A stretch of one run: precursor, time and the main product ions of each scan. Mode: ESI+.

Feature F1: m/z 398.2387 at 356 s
[90.978, 14] [149.043, 11] [210.127, 7] [230.188, 2] [313.195, 6] [398.242, 100]

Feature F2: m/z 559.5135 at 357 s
[57.031, 26] [57.073, 14] [70.028, 18] [73.046, 14] [165.077, 15] [183.078, 2] [198.086, 10] [216.786, 14] [289.120, 18] [306.273, 9] [324.745, 3] [457.296, 4] [481.476, 5] [515.274, 7] [515.313, 35] [516.315, 12] [516.931, 3] [559.520, 100]

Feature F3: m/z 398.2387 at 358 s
[73.029, 10] [75.975, 4] [85.998, 12] [129.985, 3] [295.178, 9] [299.146, 3] [315.281, 5] [353.231, 3] [354.226, 9] [357.183, 6] [382.210, 13] [398.239, 100]

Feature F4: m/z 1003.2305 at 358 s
[226.943, 6] [355.073, 4] [357.069, 5] [358.070, 9] [448.005, 4] [494.027, 3] [576.910, 3] [598.960, 8] [647.893, 8] [647.968, 1] [761.987, 2] [873.578, 2] [916.704, 5] [966.753, 3] [970.761, 3] [975.989, 2] [997.134, 1] [998.478, 2] [999.341, 1] [1001.488, 5] [1003.235, 100]

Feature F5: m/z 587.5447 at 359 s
[587.376, 1] [587.549, 100] [587.766, 2]

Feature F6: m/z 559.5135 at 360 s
[56.048, 9] [71.088, 28] [93.067, 8] [95.060, 7] [126.031, 2] [140.039, 6] [159.104, 2] [162.067, 11] [197.113, 8] [211.182, 4] [245.003, 3] [346.170, 2] [376.303, 4] [457.281, 9] [458.281, 9] [469.309, 7] [470.321, 6] [515.320, 9] [515.337, 9] [516.311, 8] [542.468, 7] [559.516, 100]

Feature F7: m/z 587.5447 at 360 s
[583.982, 1] [587.549, 100]

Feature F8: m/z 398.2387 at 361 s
[57.070, 1] [74.069, 7] [85.996, 5] [90.978, 3] [137.064, 1] [382.211, 10] [398.242, 100]

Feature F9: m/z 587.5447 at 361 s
[585.052, 1] [587.552, 100]

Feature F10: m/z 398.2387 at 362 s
[73.031, 9] [86.000, 9] [188.135, 2] [288.056, 3] [354.298, 2] [398.239, 100]

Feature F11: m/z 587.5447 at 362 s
[587.547, 100]

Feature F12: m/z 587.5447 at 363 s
[565.894, 1] [587.550, 100]

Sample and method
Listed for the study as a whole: Scopulariopsis sp, Beauveria sp.
MS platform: 6545 Quadrupole Time-of-Flight
Run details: extract: ethyl acetate; material: fungal culture extract; strain: CMB-F112
Dataset: FISH LIBRARY Lipodepsipeptides
Repository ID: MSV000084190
